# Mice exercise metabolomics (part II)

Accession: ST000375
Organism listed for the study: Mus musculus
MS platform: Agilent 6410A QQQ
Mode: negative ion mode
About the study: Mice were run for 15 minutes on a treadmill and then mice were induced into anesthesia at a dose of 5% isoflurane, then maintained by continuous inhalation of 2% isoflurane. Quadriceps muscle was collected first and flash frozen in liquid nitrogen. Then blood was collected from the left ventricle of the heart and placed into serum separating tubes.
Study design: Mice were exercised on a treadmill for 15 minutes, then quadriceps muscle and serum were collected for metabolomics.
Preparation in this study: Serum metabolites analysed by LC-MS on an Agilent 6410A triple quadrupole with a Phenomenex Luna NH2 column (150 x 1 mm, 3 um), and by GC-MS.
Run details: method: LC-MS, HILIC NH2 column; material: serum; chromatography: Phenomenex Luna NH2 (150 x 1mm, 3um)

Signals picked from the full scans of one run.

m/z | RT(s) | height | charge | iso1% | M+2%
227.202 | 1928 | 1.2e3 | - | - | -
199.170 | 1928 | 8.2e2 | - | - | -
193.055 | 1929 | 2.2e3 | - | - | -
327.020 | 1929 | 7.5e2 | - | - | -
292.892 | 1930 | 1.2e3 | - | - | -
174.958 | 1930 | 1.0e3 | - | - | -
257.925 | 1930 | 8.8e2 | - | - | -
263.058 | 1931 | 1.4e3 | - | - | -
259.926 | 1931 | 7.6e2 | - | - | -
185.154 | 1931 | 7.3e2 | - | - | -
195.036 | 1931 | 6.9e2 | - | - | -
136.893 | 1932 | 7.2e2 | - | - | -
330.920 | 1933 | 1.7e3 | 1 | 28 | -
268.905 | 1933 | 7.0e2 | - | - | -
129.095 | 1934 | 1.0e3 | - | - | -
329.096 | 1934 | 1.0e3 | - | - | -
143.109 | 1935 | 1.8e3 | - | - | -
195.810 | 1935 | 1.6e3 | - | - | -
134.896 | 1936 | 1.8e3 | - | - | -
115.078 | 1936 | 1.8e3 | - | - | -
214.919 | 1936 | 9.1e2 | - | - | -
316.069 | 1936 | 7.9e2 | - | - | -
211.934 | 1936 | 6.8e2 | - | - | -
256.238 | 1938 | 1.3e3 | - | - | -
287.914 | 1938 | 1.3e3 | - | - | -
276.937 | 1938 | 7.4e2 | - | - | -
311.909 | 1938 | 7.3e2 | - | - | -
248.046 | 1939 | 1.6e3 | - | - | -
314.908 | 1939 | 1.2e3 | - | - | -
259.924 | 1939 | 7.8e2 | - | - | -
339.034 | 1940 | 1.1e3 | 1 | 29 | -
331.097 | 1940 | 6.8e2 | - | - | -
225.081 | 1940 | 6.7e2 | - | - | -
417.072 | 1941 | 1.2e3 | - | - | -
199.807 | 1941 | 1.1e3 | - | - | -
196.907 | 1943 | 9.3e2 | - | - | -
199.810 | 1944 | 1.0e3 | - | - | -
209.072 | 1944 | 9.5e2 | - | - | -
280.988 | 1944 | 7.1e2 | - | - | -
214.916 | 1946 | 9.4e2 | - | - | -
180.992 | 1946 | 8.7e2 | - | - | -
173.958 | 1946 | 7.4e2 | - | - | -
341.034 | 1946 | 7.3e2 | - | - | -
160.847 | 1947 | 8.0e2 | - | - | -
337.902 | 1947 | 7.4e2 | - | - | -
234.924 | 1948 | 1.7e3 | - | - | -
230.988 | 1948 | 9.2e2 | - | - | -
330.083 | 1948 | 7.5e2 | - | - | -
141.018 | 1948 | 6.9e2 | - | - | -
196.907 | 1950 | 8.8e2 | - | - | -
250.043 | 1950 | 8.5e2 | - | - | -
193.058 | 1951 | 1.8e3 | - | - | -
292.895 | 1951 | 9.2e2 | - | - | -
174.956 | 1951 | 8.7e2 | - | - | -
209.067 | 1951 | 7.9e2 | - | - | -
444.977 | 1951 | 7.9e2 | - | - | -
143.111 | 1952 | 1.8e3 | - | - | -
227.205 | 1952 | 1.3e3 | - | - | -
271.088 | 1952 | 7.9e2 | - | - | -
327.018 | 1952 | 7.4e2 | - | - | -
330.973 | 1953 | 7.2e2 | - | - | -
250.983 | 1954 | 6.6e2 | - | - | -
233.926 | 1955 | 2.1e3 | - | - | -
234.005 | 1955 | 8.6e2 | - | - | -
209.937 | 1956 | 1.5e3 | - | - | -
241.219 | 1956 | 8.1e2 | - | - | -
313.912 | 1956 | 8.0e2 | - | - | -
160.843 | 1956 | 7.3e2 | - | - | -
292.898 | 1956 | 7.0e2 | - | - | -
185.158 | 1956 | 7.0e2 | - | - | -
230.991 | 1957 | 9.0e2 | - | - | -
208.076 | 1958 | 1.8e3 | - | - | -
209.071 | 1958 | 1.1e3 | - | - | -
339.039 | 1958 | 1.1e3 | - | - | -
292.893 | 1958 | 1.0e3 | - | - | -
329.099 | 1958 | 7.2e2 | - | - | -
208.073 | 1959 | 2.0e3 | - | - | -
330.978 | 1959 | 8.7e2 | - | - | -
225.080 | 1961 | 6.9e2 | - | - | -
173.962 | 1962 | 7.5e2 | - | - | -
234.927 | 1964 | 1.8e3 | - | - | -
235.185 | 1964 | 1.1e3 | - | - | -
364.894 | 1964 | 8.4e2 | - | - | -
331.100 | 1964 | 6.6e2 | - | - | -
143.109 | 1966 | 1.8e3 | - | - | -
284.270 | 1966 | 9.3e2 | - | - | -
214.918 | 1966 | 8.6e2 | - | - | -
199.806 | 1967 | 1.2e3 | - | - | -
257.928 | 1968 | 9.6e2 | - | - | -
177.043 | 1970 | 1.1e3 | - | - | -
332.918 | 1970 | 9.4e2 | - | - | -
280.984 | 1970 | 8.2e2 | - | - | -
271.089 | 1970 | 7.2e2 | - | - | -
121.031 | 1971 | 9.0e2 | - | - | -
241.219 | 1971 | 8.3e2 | - | - | -
325.025 | 1972 | 1.6e3 | - | - | -
135.974 | 1972 | 7.1e2 | - | - | -
199.169 | 1973 | 7.7e2 | - | - | -
339.036 | 1974 | 1.2e3 | - | - | -
214.915 | 1974 | 8.4e2 | - | - | -
329.093 | 1974 | 7.1e2 | - | - | -
121.033 | 1975 | 1.1e3 | - | - | -
274.882 | 1975 | 6.7e2 | - | - | -
195.813 | 1976 | 1.8e3 | - | - | -
280.987 | 1976 | 7.1e2 | - | - | -
257.928 | 1977 | 9.5e2 | - | - | -
327.021 | 1977 | 8.3e2 | - | - | -
313.911 | 1978 | 8.8e2 | - | - | -
135.972 | 1978 | 7.4e2 | - | - | -
259.923 | 1979 | 7.7e2 | - | - | -
176.048 | 1980 | 2.2e3 | - | - | -
329.099 | 1980 | 9.3e2 | - | - | -
310.904 | 1980 | 8.5e2 | - | - | -
196.904 | 1980 | 7.5e2 | - | - | -
334.152 | 1981 | 7.6e2 | - | - | -
325.022 | 1982 | 1.6e3 | - | - | -
230.988 | 1982 | 1.1e3 | - | - | -
292.893 | 1982 | 8.3e2 | - | - | -
195.813 | 1985 | 2.0e3 | - | - | -
959.981 | 1985 | 6.8e2 | - | - | -
196.905 | 1986 | 8.9e2 | - | - | -
329.094 | 1986 | 8.5e2 | - | - | -
314.909 | 1987 | 1.1e3 | - | - | -
235.184 | 1988 | 1.3e3 | - | - | -
141.017 | 1988 | 1.0e3 | - | - | -
180.992 | 1988 | 9.7e2 | - | - | -
214.918 | 1988 | 8.9e2 | - | - | -
330.082 | 1988 | 7.0e2 | - | - | -
314.906 | 1990 | 1.1e3 | - | - | -
435.083 | 1990 | 8.3e2 | - | - | -
198.955 | 1991 | 6.8e2 | - | - | -
250.040 | 1991 | 6.8e2 | - | - | -
171.139 | 1992 | 1.8e3 | - | - | -
199.169 | 1992 | 8.8e2 | - | - | -
209.068 | 1993 | 8.5e2 | - | - | -
214.915 | 1994 | 1.0e3 | - | - | -
195.038 | 1995 | 7.6e2 | - | - | -
211.065 | 1996 | 6.8e2 | - | - | -
356.995 | 1996 | 6.7e2 | - | - | -
310.902 | 1997 | 6.9e2 | - | - | -
256.238 | 1998 | 1.4e3 | - | - | -
263.056 | 1998 | 1.3e3 | - | - | -
173.962 | 1998 | 9.3e2 | - | - | -
967.999 | 1998 | 6.6e2 | - | - | -
250.044 | 1999 | 7.5e2 | - | - | -
327.017 | 2000 | 6.9e2 | - | - | -
171.141 | 2001 | 2.1e3 | - | - | -
176.049 | 2001 | 2.0e3 | - | - | -
280.984 | 2001 | 6.7e2 | - | - | -
177.044 | 2002 | 1.1e3 | - | - | -
331.098 | 2002 | 7.5e2 | - | - | -
130.995 | 2003 | 1.1e3 | - | - | -
330.978 | 2003 | 9.1e2 | - | - | -
257.927 | 2003 | 8.6e2 | - | - | -
435.087 | 2003 | 6.8e2 | - | - | -
380.978 | 2005 | 8.3e2 | - | - | -
234.002 | 2005 | 6.6e2 | - | - | -
263.059 | 2006 | 1.3e3 | - | - | -
176.047 | 2007 | 2.2e3 | - | - | -
174.956 | 2007 | 8.3e2 | - | - | -
129.092 | 2009 | 9.1e2 | - | - | -
334.151 | 2009 | 7.2e2 | - | - | -
388.824 | 2010 | 6.6e2 | - | - | -
271.088 | 2011 | 8.4e2 | - | - | -
316.063 | 2011 | 6.8e2 | - | - | -
311.911 | 2012 | 7.6e2 | - | - | -
209.070 | 2013 | 1.2e3 | - | - | -
173.960 | 2014 | 9.3e2 | - | - | -
325.025 | 2016 | 1.5e3 | - | - | -
190.016 | 2016 | 9.3e2 | - | - | -
195.034 | 2016 | 8.7e2 | - | - | -
225.083 | 2016 | 7.4e2 | - | - | -
284.268 | 2016 | 6.6e2 | - | - | -
160.843 | 2017 | 9.2e2 | - | - | -
257.927 | 2018 | 1.1e3 | - | - | -
356.996 | 2018 | 7.7e2 | - | - | -
211.937 | 2019 | 7.7e2 | - | - | -
435.088 | 2019 | 6.7e2 | - | - | -
248.047 | 2022 | 1.5e3 | - | - | -
326.029 | 2022 | 9.0e2 | - | - | -
314.905 | 2023 | 1.1e3 | - | - | -
241.218 | 2023 | 7.7e2 | - | - | -
280.987 | 2025 | 9.3e2 | - | - | -
143.111 | 2026 | 1.9e3 | - | - | -
364.887 | 2026 | 6.9e2 | - | - | -
330.974 | 2027 | 8.7e2 | - | - | -
313.909 | 2027 | 7.9e2 | - | - | -
193.056 | 2028 | 2.0e3 | - | - | -
329.094 | 2028 | 9.0e2 | - | - | -
271.086 | 2028 | 8.9e2 | - | - | -
327.022 | 2028 | 7.3e2 | - | - | -
194.988 | 2028 | 6.6e2 | - | - | -
263.055 | 2029 | 1.2e3 | - | - | -
271.157 | 2029 | 8.2e2 | - | - | -
337.900 | 2029 | 7.5e2 | - | - | -
325.021 | 2030 | 1.5e3 | - | - | -
135.974 | 2030 | 9.8e2 | - | - | -
136.893 | 2030 | 8.8e2 | - | - | -
292.892 | 2031 | 8.1e2 | - | - | -
330.978 | 2032 | 9.2e2 | - | - | -
190.017 | 2032 | 7.1e2 | - | - | -
193.057 | 2033 | 1.8e3 | - | - | -
274.056 | 2033 | 1.4e3 | - | - | -
380.977 | 2034 | 7.3e2 | - | - | -
174.959 | 2036 | 9.1e2 | - | - | -
331.103 | 2036 | 8.5e2 | - | - | -
256.240 | 2037 | 1.4e3 | - | - | -
211.933 | 2038 | 8.1e2 | - | - | -
198.956 | 2038 | 7.0e2 | - | - | -
332.918 | 2039 | 1.0e3 | - | - | -
330.084 | 2039 | 7.8e2 | - | - | -
272.888 | 2040 | 1.1e3 | - | - | -
271.160 | 2041 | 9.6e2 | - | - | -
311.910 | 2041 | 8.3e2 | - | - | -
313.908 | 2042 | 6.6e2 | - | - | -
233.925 | 2044 | 1.6e3 | - | - | -
177.042 | 2047 | 1.1e3 | - | - | -
435.084 | 2048 | 7.1e2 | - | - | -
190.016 | 2048 | 6.9e2 | - | - | -
195.037 | 2048 | 6.8e2 | - | - | -
276.936 | 2049 | 7.6e2 | - | - | -
280.985 | 2050 | 9.2e2 | - | - | -
316.067 | 2050 | 8.0e2 | - | - | -
129.094 | 2051 | 1.2e3 | - | - | -
336.902 | 2052 | 1.6e3 | - | - | -
195.812 | 2053 | 1.9e3 | - | - | -
211.070 | 2053 | 7.5e2 | - | - | -
694.954 | 2054 | 7.3e2 | - | - | -
134.899 | 2055 | 1.9e3 | - | - | -
235.184 | 2055 | 1.1e3 | - | - | -
272.885 | 2058 | 1.1e3 | - | - | -
265.147 | 2059 | 8.9e2 | - | - | -
241.218 | 2060 | 8.5e2 | - | - | -
195.034 | 2060 | 7.5e2 | - | - | -
293.178 | 2060 | 6.9e2 | - | - | -
314.907 | 2062 | 1.3e3 | - | - | -
234.005 | 2062 | 8.2e2 | - | - | -
197.812 | 2064 | 2.1e3 | - | - | -
171.141 | 2064 | 1.8e3 | - | - | -
325.022 | 2064 | 1.6e3 | - | - | -
180.991 | 2064 | 8.9e2 | - | - | -
250.040 | 2065 | 7.1e2 | - | - | -
345.090 | 2066 | 1.0e3 | - | - | -
196.908 | 2067 | 7.7e2 | - | - | -
311.915 | 2071 | 7.3e2 | - | - | -
292.896 | 2072 | 7.7e2 | - | - | -
389.021 | 2072 | 7.3e2 | - | - | -
144.068 | 2073 | 6.8e2 | - | - | -
233.927 | 2074 | 1.7e3 | - | - | -
331.920 | 2074 | 7.2e2 | - | - | -
855.974 | 2074 | 7.0e2 | - | - | -
341.030 | 2074 | 6.6e2 | - | - | -
287.913 | 2075 | 1.2e3 | - | - | -
190.018 | 2075 | 6.9e2 | - | - | -
180.990 | 2076 | 8.5e2 | - | - | -
209.067 | 2078 | 1.1e3 | - | - | -
271.157 | 2079 | 1.0e3 | - | - | -
177.044 | 2080 | 9.9e2 | - | - | -
311.911 | 2080 | 8.3e2 | - | - | -
241.218 | 2080 | 7.9e2 | - | - | -
271.087 | 2080 | 7.7e2 | - | - | -
129.095 | 2081 | 1.0e3 | - | - | -
287.916 | 2081 | 9.8e2 | - | - | -
276.933 | 2081 | 7.2e2 | - | - | -
345.089 | 2085 | 8.5e2 | - | - | -
230.989 | 2086 | 1.1e3 | - | - | -
199.171 | 2086 | 9.6e2 | - | - | -
185.154 | 2086 | 6.8e2 | - | - | -
272.885 | 2088 | 1.2e3 | - | - | -
334.149 | 2088 | 6.9e2 | - | - | -
173.960 | 2088 | 6.9e2 | - | - | -
327.022 | 2090 | 7.3e2 | - | - | -
292.893 | 2092 | 8.0e2 | - | - | -
